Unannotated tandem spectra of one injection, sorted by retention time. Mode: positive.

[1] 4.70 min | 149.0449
* 65.0392:159
* 73.0472:355
* 75.0267:290
* 91.0580:999
* 93.0374:572
* 115.9716:99
* 121.0286:359
* 149.0444:613

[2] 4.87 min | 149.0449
* 65.0393:128
* 73.0474:435
* 75.0268:319
* 80.0565:105
* 91.0580:999
* 93.0375:513
* 112.0065:112
* 121.0286:345
* 149.0442:494

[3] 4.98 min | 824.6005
* 74.0971:801
* 303.3334:61
* 376.2592:999
* 449.3492:280

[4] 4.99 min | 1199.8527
* 85.0084:50
* 94.0226:43
* 186.0784:51
* 303.3385:137
* 376.2593:999
* 449.3487:737
* 467.7134:47
* 594.4753:51

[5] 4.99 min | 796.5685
* 119.1593:57
* 166.8477:61
* 224.1926:122
* 224.2162:113
* 376.2590:999
* 421.3165:72
* 695.7379:67

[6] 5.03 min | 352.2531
* 50.0092:34
* 60.0815:69
* 69.0107:34
* 149.8321:37
* 163.1275:32
* 224.1947:72
* 224.2178:63
* 280.2998:999
* 316.2769:642
* 352.2529:288

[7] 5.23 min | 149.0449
* 66.0267:94
* 73.0475:573
* 75.0268:267
* 90.8973:100
* 91.0580:999
* 93.0371:523
* 121.0289:317
* 121.0395:170
* 149.0447:482

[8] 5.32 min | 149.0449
* 73.0472:512
* 74.9381:114
* 75.0267:282
* 91.0580:999
* 93.0370:420
* 121.0288:325
* 149.0444:555

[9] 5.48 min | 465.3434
* 57.0706:613
* 74.0970:999
* 75.0339:38
* 138.0602:36
* 207.1139:223
* 209.0339:40
* 224.1395:106
* 224.2203:117
* 245.8937:43
* 290.1847:45
* 308.1971:837
* 374.2442:497
* 392.2540:559

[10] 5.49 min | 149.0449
* 65.0393:236
* 73.0475:329
* 75.0267:306
* 91.0580:999
* 93.0368:437
* 111.0449:101
* 121.0285:420
* 121.0392:126
* 149.0447:475

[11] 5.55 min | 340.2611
* 57.0706:149
* 74.0971:999
* 98.9847:338
* 104.9542:33
* 149.8381:39
* 220.7769:149

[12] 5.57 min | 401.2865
* 74.0970:197
* 245.0204:45
* 303.3147:75
* 305.0957:52
* 323.9450:46
* 401.2873:999

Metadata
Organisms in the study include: Botrytis cinerea, Bacillus subtilis
Acquired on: Q Exactive HF
Method: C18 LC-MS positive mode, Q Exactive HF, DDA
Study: Botrytis-Bacillus - Interaction
